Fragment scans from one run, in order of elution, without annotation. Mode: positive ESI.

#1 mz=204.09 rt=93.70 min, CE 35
DOMINANT (over 50%): 143.934, 168.067. MAJOR (15 to 50%): 114.010, 125.969, 137.929, 155.970, 186.073. MINOR (4 to 15%): 95.992, 126.926, 144.974. TRACE (up to 4%): 83.984, 84.977, 109.880, 162.085, 163.045, 174.032, 176.090, 186.999.

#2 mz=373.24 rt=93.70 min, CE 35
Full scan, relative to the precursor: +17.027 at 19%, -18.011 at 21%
DOMINANT (over 50%): 354.791. MAJOR (15 to 50%): 279.198, 281.145, 337.696. MINOR (4 to 15%): 172.977, 202.840, 239.218, 265.102, 267.048, 275.341, 289.102, 299.333, 301.040, 302.311, 325.398, 328.265, 337.064, 342.241, 353.117. TRACE (up to 4%): 141.061, 229.003, 257.141, 295.136.

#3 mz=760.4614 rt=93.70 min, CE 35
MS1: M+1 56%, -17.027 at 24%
DOMINANT (over 50%): 743.281. MINOR (4 to 15%): 225.071, 308.994, 447.243, 470.441, 611.306, 624.279, 639.461, 655.275, 699.302, 741.695. TRACE (up to 4%): 220.802, 269.951, 312.930, 358.300, 373.223, 401.223, 415.280, 455.217, 531.636, 551.642, 593.380, 609.433, 624.991, 678.135, 725.430.

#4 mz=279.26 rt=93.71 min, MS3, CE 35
DOMINANT (over 50%): 221.238, 261.242. MAJOR (15 to 50%): 169.041, 183.114, 203.191, 237.393, 243.295. MINOR (4 to 15%): 94.940, 96.935, 104.994, 107.076, 109.037, 119.159, 121.105, 135.058, 137.062, 145.026, 154.798, 187.258, 195.169, 196.891, 201.401, 217.327, 223.044, 235.115, 247.458, 251.223. TRACE (up to 4%): 99.229.

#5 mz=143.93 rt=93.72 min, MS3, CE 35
DOMINANT (over 50%): 125.938. TRACE (up to 4%): 83.881, 96.847.

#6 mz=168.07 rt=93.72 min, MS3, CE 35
DOMINANT (over 50%): 125.946, 149.793. MAJOR (15 to 50%): 109.970, 123.996. MINOR (4 to 15%): 95.708, 99.109, 108.123, 108.898, 122.050, 137.954.

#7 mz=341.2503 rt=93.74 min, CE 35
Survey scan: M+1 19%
DOMINANT (over 50%): 323.241. MINOR (4 to 15%): 149.019, 173.188, 247.202, 295.364, 305.360. TRACE (up to 4%): 117.140, 131.073, 133.063, 134.905, 143.166, 155.034, 157.031, 159.070, 169.128, 171.005, 211.240, 223.143, 230.915, 245.264, 263.297, 271.086, 299.239, 300.258, 313.280, 324.865.

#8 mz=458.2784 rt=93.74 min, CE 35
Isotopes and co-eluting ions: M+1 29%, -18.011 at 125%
DOMINANT (over 50%): 253.271, 407.347. MAJOR (15 to 50%): 371.273, 409.202, 423.262, 440.513, 441.267. MINOR (4 to 15%): 265.015, 351.248, 388.993, 426.869.

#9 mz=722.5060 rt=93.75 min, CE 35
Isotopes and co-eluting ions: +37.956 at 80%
DOMINANT (over 50%): 705.461. MINOR (4 to 15%): 291.341, 511.061, 513.305, 604.774, 623.438, 661.809, 686.917. TRACE (up to 4%): 265.058, 335.087, 343.323, 353.009, 367.267, 379.170, 392.140, 485.715, 529.379, 572.604, 573.452, 576.509, 579.684, 598.996, 601.285, 617.838, 629.469, 678.820, 703.782.

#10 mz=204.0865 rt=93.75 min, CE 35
DOMINANT (over 50%): 113.934, 126.002, 143.984, 167.946. MAJOR (15 to 50%): 137.979, 156.008, 186.092. MINOR (4 to 15%): 95.888, 126.968, 144.937, 149.999. TRACE (up to 4%): 84.077, 85.028, 96.877, 98.952, 109.962, 122.040, 174.065, 187.023.

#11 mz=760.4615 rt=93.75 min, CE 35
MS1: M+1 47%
DOMINANT (over 50%): 743.273. MINOR (4 to 15%): 308.995, 418.214, 551.384, 638.958, 699.419, 704.390. TRACE (up to 4%): 221.044, 270.697, 281.333, 444.440.

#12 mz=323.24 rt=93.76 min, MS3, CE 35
DOMINANT (over 50%): 305.351. MAJOR (15 to 50%): 154.928, 157.204, 169.029, 183.048, 211.129, 241.225, 245.182, 247.320, 295.230, 307.253. MINOR (4 to 15%): 116.638, 135.222, 142.815, 144.787, 165.046, 167.029, 197.105, 207.200, 277.204, 285.174, 293.063. TRACE (up to 4%): 95.390, 127.007, 217.109, 225.043, 265.108, 287.363.

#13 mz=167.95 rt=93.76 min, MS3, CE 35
DOMINANT (over 50%): 110.073, 126.050. MAJOR (15 to 50%): 138.131, 149.913. MINOR (4 to 15%): 108.128, 109.053. TRACE (up to 4%): 68.870, 97.969, 121.679, 124.160, 126.794.

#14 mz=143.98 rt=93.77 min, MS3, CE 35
DOMINANT (over 50%): 125.956. TRACE (up to 4%): 141.808.

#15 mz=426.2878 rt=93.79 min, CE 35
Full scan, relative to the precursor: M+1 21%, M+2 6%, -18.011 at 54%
DOMINANT (over 50%): 408.145. MAJOR (15 to 50%): 245.117, 337.093, 339.405, 377.080, 395.224, 396.295, 409.445. MINOR (4 to 15%): 156.829, 171.213, 173.071, 234.185, 261.238, 262.112, 281.334, 297.279, 325.046, 326.001, 332.106, 357.134, 366.139, 367.966, 390.815, 415.448. TRACE (up to 4%): 208.896, 270.268, 333.400, 379.374.

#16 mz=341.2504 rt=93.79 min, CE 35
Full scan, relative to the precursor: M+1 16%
DOMINANT (over 50%): 323.329. MINOR (4 to 15%): 173.048, 247.200. TRACE (up to 4%): 106.962, 117.064, 121.027, 123.043, 135.068, 143.019, 159.075, 168.976, 183.097, 188.828, 203.222, 211.159, 215.217, 279.157, 285.267, 305.090.

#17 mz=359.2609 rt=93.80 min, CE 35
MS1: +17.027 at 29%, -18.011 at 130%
DOMINANT (over 50%): 341.257. MAJOR (15 to 50%): 251.268. TRACE (up to 4%): 116.912, 151.162, 173.017, 187.006, 213.130, 233.178, 237.029, 253.249, 315.046, 328.167, 342.014.

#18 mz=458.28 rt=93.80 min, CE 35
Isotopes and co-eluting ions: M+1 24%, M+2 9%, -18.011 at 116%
DOMINANT (over 50%): 440.342. MAJOR (15 to 50%): 409.175, 427.040. MINOR (4 to 15%): 135.138, 137.065, 167.034, 172.124, 173.173, 218.126, 239.127, 243.232, 246.905, 298.979, 327.173, 383.471, 385.177, 390.250, 391.039, 400.205, 405.298, 407.107, 408.497, 412.296, 415.326, 417.372, 423.149, 426.146, 441.471.

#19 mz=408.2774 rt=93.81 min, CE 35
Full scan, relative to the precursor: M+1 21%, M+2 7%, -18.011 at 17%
DOMINANT (over 50%): 390.470. MAJOR (15 to 50%): 123.155, 168.960, 261.201, 341.234, 359.153, 372.415, 377.215, 380.442, 391.121. MINOR (4 to 15%): 141.052, 173.141, 187.202, 196.984, 204.855, 212.103, 214.795, 220.811, 267.131, 278.133, 313.317, 337.236, 358.263, 362.124, 363.242, 364.199, 365.081, 373.047.

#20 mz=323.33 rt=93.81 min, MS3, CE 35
DOMINANT (over 50%): 132.984, 155.000, 161.365, 168.892, 245.198, 293.132, 305.182. MAJOR (15 to 50%): 118.950, 163.245, 165.111, 171.031, 183.202, 197.022, 199.243, 205.045. MINOR (4 to 15%): 210.931, 239.204, 281.287.

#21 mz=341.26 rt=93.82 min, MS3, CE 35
DOMINANT (over 50%): 233.277, 251.237, 323.380. MAJOR (15 to 50%): 121.091, 247.287. MINOR (4 to 15%): 106.919, 116.955, 135.062, 137.055, 145.135, 146.970, 148.958, 159.154, 163.350, 164.760, 172.960, 185.150, 187.114, 199.076, 235.163, 240.985, 243.449, 245.151, 259.269, 265.427, 283.257, 313.557. TRACE (up to 4%): 179.105.

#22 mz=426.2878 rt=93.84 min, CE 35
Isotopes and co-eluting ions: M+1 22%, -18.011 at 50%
DOMINANT (over 50%): 408.227. MAJOR (15 to 50%): 409.411. MINOR (4 to 15%): 171.182, 173.155, 201.049, 281.293, 284.200, 285.068, 288.173, 297.207, 311.319, 339.675, 359.414, 377.452, 390.150, 391.200, 394.988, 395.882, 407.404. TRACE (up to 4%): 137.042, 149.036, 234.261, 237.018, 241.183, 253.175, 300.297, 338.692, 380.385.

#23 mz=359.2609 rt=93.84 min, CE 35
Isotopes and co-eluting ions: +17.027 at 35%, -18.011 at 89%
DOMINANT (over 50%): 341.228. MAJOR (15 to 50%): 251.197. MINOR (4 to 15%): 265.258, 323.386. TRACE (up to 4%): 125.115, 149.161, 191.114, 233.263, 247.273, 315.247.

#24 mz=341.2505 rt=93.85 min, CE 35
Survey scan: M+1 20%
DOMINANT (over 50%): 323.231. MINOR (4 to 15%): 172.943, 247.284, 305.169. TRACE (up to 4%): 106.997, 121.089, 133.035, 135.096, 142.919, 155.050, 158.906, 165.066, 167.077, 183.136, 190.931, 193.159, 205.143, 210.943, 214.911, 223.082, 233.231, 245.146, 259.156, 287.360, 295.298, 299.040, 324.308.

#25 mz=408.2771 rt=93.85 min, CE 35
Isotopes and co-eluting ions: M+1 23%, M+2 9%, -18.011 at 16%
DOMINANT (over 50%): 390.152. MAJOR (15 to 50%): 327.073, 341.222, 359.381, 373.100, 391.037. MINOR (4 to 15%): 122.947, 136.987, 153.100, 160.982, 164.172, 194.154, 201.186, 214.980, 229.232, 248.847, 251.139, 323.149, 343.230, 345.042, 354.120, 358.685, 364.313, 367.278, 372.220, 376.373, 380.206, 392.224.

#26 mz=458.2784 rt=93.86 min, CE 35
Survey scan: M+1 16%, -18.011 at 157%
DOMINANT (over 50%): 409.390, 440.165. MAJOR (15 to 50%): 134.897, 207.182, 275.175, 336.232, 391.238, 395.263, 417.140, 422.403, 427.333, 439.512, 441.069. MINOR (4 to 15%): 177.195, 187.214, 205.048, 253.297, 261.140, 264.984, 351.178, 353.050, 369.139, 385.236, 397.970, 398.711, 423.506, 429.271, 430.304.

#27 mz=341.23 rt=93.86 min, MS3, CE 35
DOMINANT (over 50%): 251.377, 323.353. MAJOR (15 to 50%): 134.982, 159.028, 172.996, 233.203, 247.310. MINOR (4 to 15%): 121.019, 133.104, 145.010, 149.035, 175.249, 184.996, 187.033, 205.263, 213.359, 216.973, 235.051, 271.251, 273.158, 313.569. TRACE (up to 4%): 124.978, 147.252, 162.783, 177.007, 215.226, 257.117, 281.376.

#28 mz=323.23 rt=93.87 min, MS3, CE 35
DOMINANT (over 50%): 305.314. MAJOR (15 to 50%): 94.918, 155.035, 161.046, 168.840, 170.846, 183.202, 239.226, 247.250, 254.893, 277.307. MINOR (4 to 15%): 104.794, 133.071, 191.320, 196.753, 197.384, 199.365, 221.035, 223.139, 235.091, 265.248, 295.168. TRACE (up to 4%): 195.276.

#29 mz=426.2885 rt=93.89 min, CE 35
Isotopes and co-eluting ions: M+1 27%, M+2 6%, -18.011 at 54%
DOMINANT (over 50%): 408.288. MAJOR (15 to 50%): 357.362. MINOR (4 to 15%): 185.049, 211.169, 214.991, 241.265, 272.320, 276.297, 281.313, 304.072, 339.330, 365.421, 368.163, 377.124, 378.364, 381.154, 390.684, 398.309, 407.054, 409.419. TRACE (up to 4%): 114.937, 168.866, 227.810, 255.143, 261.076, 265.226, 328.299, 366.419.

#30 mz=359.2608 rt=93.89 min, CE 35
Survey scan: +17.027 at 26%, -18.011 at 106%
DOMINANT (over 50%): 341.281. MAJOR (15 to 50%): 251.302. MINOR (4 to 15%): 247.291, 265.235. TRACE (up to 4%): 135.121, 233.118, 237.256, 257.270, 263.124, 273.190, 315.283, 323.291.

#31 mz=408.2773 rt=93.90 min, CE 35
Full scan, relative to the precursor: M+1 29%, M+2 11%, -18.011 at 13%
DOMINANT (over 50%): 359.206, 390.272. MAJOR (15 to 50%): 145.146, 237.123, 273.296, 317.708, 341.304, 372.928, 377.089, 389.220. MINOR (4 to 15%): 156.914, 165.144, 167.190, 215.079, 222.896, 245.907, 277.301, 305.245, 313.348, 318.912, 323.384, 325.854, 327.058, 350.310, 362.334, 363.326, 367.334, 391.397.

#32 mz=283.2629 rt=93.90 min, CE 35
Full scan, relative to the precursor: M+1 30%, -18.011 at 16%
DOMINANT (over 50%): 265.241. MAJOR (15 to 50%): 100.960, 225.049, 247.263. MINOR (4 to 15%): 94.962, 107.020, 115.050, 121.033, 135.069, 149.088, 163.121, 165.085, 177.179, 181.014, 191.103, 207.120, 223.030, 229.156, 239.117, 266.126. TRACE (up to 4%): 125.095, 169.033, 200.978, 209.091, 227.260, 236.839, 254.971, 273.859.

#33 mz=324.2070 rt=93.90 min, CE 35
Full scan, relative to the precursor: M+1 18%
DOMINANT (over 50%): 268.135. MINOR (4 to 15%): 159.961. TRACE (up to 4%): 212.217, 265.159.

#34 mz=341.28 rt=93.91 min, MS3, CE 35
DOMINANT (over 50%): 233.392, 247.323, 251.251. MAJOR (15 to 50%): 120.975, 135.017, 149.161, 158.901, 172.941, 323.200. MINOR (4 to 15%): 106.951, 109.178, 133.216, 137.154, 146.942, 151.114, 176.967, 186.962, 205.466, 215.199, 227.070, 229.216, 231.419, 232.724, 235.296, 265.111, 283.355, 305.260, 324.007.

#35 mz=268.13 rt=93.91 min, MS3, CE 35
DOMINANT (over 50%): 212.052. MINOR (4 to 15%): 252.158. TRACE (up to 4%): 183.175, 183.994, 196.279.

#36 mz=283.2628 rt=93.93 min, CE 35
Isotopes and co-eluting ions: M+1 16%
DOMINANT (over 50%): 265.260. MAJOR (15 to 50%): 225.198, 247.120. MINOR (4 to 15%): 95.025, 100.957, 108.969, 115.070, 123.029, 135.098, 151.117, 163.115, 165.053, 210.864, 223.154, 229.195, 237.045, 239.274, 241.233. TRACE (up to 4%): 86.914, 125.141, 139.161, 149.063, 171.124, 199.028, 205.114, 222.137, 245.267, 247.865.

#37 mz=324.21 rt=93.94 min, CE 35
DOMINANT (over 50%): 268.163. TRACE (up to 4%): 183.955, 212.158, 240.148, 306.004, 306.902.

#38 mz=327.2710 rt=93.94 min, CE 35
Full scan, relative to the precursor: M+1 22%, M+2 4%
DOMINANT (over 50%): 310.247. MAJOR (15 to 50%): 297.202. MINOR (4 to 15%): 228.187, 249.273, 250.086, 279.159, 282.194, 292.316, 311.075. TRACE (up to 4%): 105.059, 130.075, 136.957, 143.062, 158.841, 199.036, 214.252, 234.008, 245.081, 251.097, 261.054, 272.019, 281.098, 283.195, 300.306.

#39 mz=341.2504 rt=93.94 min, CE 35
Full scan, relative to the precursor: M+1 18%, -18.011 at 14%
DOMINANT (over 50%): 325.200. TRACE (up to 4%): 108.978, 118.918, 122.848, 136.879, 177.101, 183.120, 187.151, 193.101, 196.823, 231.198, 254.933, 273.316, 290.307, 294.245, 301.254, 315.200.

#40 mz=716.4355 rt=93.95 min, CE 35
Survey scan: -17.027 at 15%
DOMINANT (over 50%): 699.282. MINOR (4 to 15%): 225.090, 373.291, 507.359, 575.588, 595.140, 663.357, 681.062, 697.721. TRACE (up to 4%): 234.070, 249.169, 283.023, 297.296, 313.305, 327.045, 356.396, 417.011, 434.285, 505.060, 516.517, 551.680, 567.325, 611.182, 629.195, 632.125, 654.879, 673.836, 680.447.

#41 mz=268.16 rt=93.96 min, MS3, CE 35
DOMINANT (over 50%): 212.145. MINOR (4 to 15%): 252.120. TRACE (up to 4%): 224.313.

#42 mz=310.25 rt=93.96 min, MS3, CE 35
DOMINANT (over 50%): 282.236, 292.141. MAJOR (15 to 50%): 129.018, 130.120, 156.087, 183.968, 242.134, 268.221. MINOR (4 to 15%): 100.866, 114.973, 138.332, 140.982, 143.174, 154.930, 168.986, 170.063, 172.349, 209.234, 210.199, 228.091, 249.270, 254.273, 257.565, 264.383, 265.918, 280.089, 281.288, 285.398.

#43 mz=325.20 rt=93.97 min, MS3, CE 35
DOMINANT (over 50%): 307.257. MAJOR (15 to 50%): 247.428. MINOR (4 to 15%): 147.754, 159.088, 170.918, 172.879, 207.346, 227.285, 228.977, 240.936, 245.348, 249.373, 253.387, 259.565, 283.262. TRACE (up to 4%): 142.867, 153.315, 165.228, 168.974, 180.216, 185.191, 195.213, 242.654, 244.101, 279.205.

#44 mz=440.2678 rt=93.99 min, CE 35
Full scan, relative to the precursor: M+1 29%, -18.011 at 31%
DOMINANT (over 50%): 422.166. MAJOR (15 to 50%): 277.288, 339.362, 386.902, 394.148, 421.263. MINOR (4 to 15%): 145.160, 161.160, 171.050, 195.043, 211.003, 225.084, 239.105, 245.220, 246.172, 263.147, 274.076, 279.154, 281.271, 295.234, 312.916, 352.665, 366.194, 378.300, 384.302, 390.773, 398.327, 404.856.

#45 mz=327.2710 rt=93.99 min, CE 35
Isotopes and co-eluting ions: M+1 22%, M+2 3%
DOMINANT (over 50%): 310.177. MINOR (4 to 15%): 279.085, 282.133, 292.193, 293.100, 296.708, 297.325. TRACE (up to 4%): 129.935, 130.973, 137.069, 142.167, 142.871, 145.015, 157.920, 169.146, 184.168, 196.942, 224.099, 227.083, 231.246, 238.949, 246.096, 249.189, 254.123, 281.321, 284.345, 300.286.

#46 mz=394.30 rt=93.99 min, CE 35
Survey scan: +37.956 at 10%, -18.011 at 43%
DOMINANT (over 50%): 149.848, 362.407. MAJOR (15 to 50%): 251.245, 341.062, 363.341, 364.250, 375.925.

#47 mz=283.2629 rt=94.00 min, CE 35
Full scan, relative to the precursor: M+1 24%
DOMINANT (over 50%): 247.281, 265.212. MAJOR (15 to 50%): 149.153, 225.036. MINOR (4 to 15%): 95.060, 109.047, 115.055, 121.057, 135.169, 152.878, 177.214, 197.112, 205.144, 227.247, 229.124, 239.194, 241.215. TRACE (up to 4%): 101.057, 106.986, 123.035, 136.967, 163.012, 167.129, 169.171, 199.042, 213.002, 237.033, 256.135.

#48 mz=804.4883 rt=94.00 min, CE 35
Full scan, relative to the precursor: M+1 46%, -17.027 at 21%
DOMINANT (over 50%): 355.386, 634.535, 673.317, 683.600. MAJOR (15 to 50%): 225.207, 311.080, 322.217, 353.247, 365.347, 472.664, 693.537, 743.678, 753.927, 768.090. MINOR (4 to 15%): 229.777, 426.218.

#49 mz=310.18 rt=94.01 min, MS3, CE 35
DOMINANT (over 50%): 268.164, 282.206, 292.038. MAJOR (15 to 50%): 111.118, 200.156, 227.083, 240.143. MINOR (4 to 15%): 126.943, 130.811, 139.069, 141.879, 142.785, 156.062, 158.119, 170.131, 174.972, 185.036, 185.745, 214.031, 244.835, 266.945, 281.555.

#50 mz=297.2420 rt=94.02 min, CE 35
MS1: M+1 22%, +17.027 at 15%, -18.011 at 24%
DOMINANT (over 50%): 279.177. MINOR (4 to 15%): 139.006, 239.214, 255.119, 261.056. TRACE (up to 4%): 153.159, 169.148, 197.104, 211.196, 237.193, 243.129, 251.104, 253.115, 279.815.

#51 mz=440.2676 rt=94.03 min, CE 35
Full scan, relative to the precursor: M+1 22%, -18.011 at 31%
DOMINANT (over 50%): 421.833, 422.456. MAJOR (15 to 50%): 224.946, 276.008, 353.421, 386.882. MINOR (4 to 15%): 133.064, 142.893, 151.022, 181.024, 218.147, 219.035, 227.180, 243.123, 264.837, 275.315, 281.149, 339.403, 340.121, 356.206, 361.032, 382.355, 382.986, 395.979, 405.044, 409.177.

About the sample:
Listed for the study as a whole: food metagenome, blank sample
MS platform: LTQ-FT (Thermo Fisher Scientific)
Sample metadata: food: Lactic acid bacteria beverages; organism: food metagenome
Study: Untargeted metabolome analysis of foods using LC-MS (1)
